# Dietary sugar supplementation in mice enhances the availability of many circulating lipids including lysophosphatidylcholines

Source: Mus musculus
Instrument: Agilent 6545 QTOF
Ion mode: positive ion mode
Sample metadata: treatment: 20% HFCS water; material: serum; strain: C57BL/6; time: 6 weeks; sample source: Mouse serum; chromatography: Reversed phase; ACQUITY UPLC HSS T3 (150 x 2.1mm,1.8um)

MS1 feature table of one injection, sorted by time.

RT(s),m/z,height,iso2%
83,153.1,2.0e3,-
83,214.1,1.5e3,-
83,226.1,1.5e3,18
83,740.5,1.4e3,-
83,195.1,1.1e3,-
83,550.3,1.1e3,-
83,184.1,9.8e2,-
83,578.3,7.9e2,-
83,539.3,7.1e2,-
83,340.2,5.6e2,-
83,348.1,5.1e2,-
83,158.2,4.8e2,-
83,643.4,4.6e2,-
83,492.3,3.7e2,-
84,232.2,1.7e3,-
84,503.3,1.1e3,-
84,506.3,1.1e3,-
84,155.2,1.0e3,-
84,150.1,9.6e2,-
84,219.1,8.5e2,-
84,210.2,7.6e2,-
84,237.2,6.6e2,-
84,591.4,5.9e2,-
84,224.2,5.7e2,-
84,190.1,5.7e2,-
84,341.2,5.2e2,-
84,314.2,5.1e2,-
84,219.1,4.6e2,-
84,627.3,3.9e2,-
84,726.5,3.7e2,-
84,609.4,1.7e3,-
84,657.4,1.5e3,-
84,218.1,1.2e3,-
84,701.4,1.1e3,-
84,534.3,1.0e3,-
84,511.3,9.0e2,-
84,745.4,7.9e2,-
84,638.4,7.2e2,-
84,168.1,6.9e2,-
84,351.2,6.5e2,-
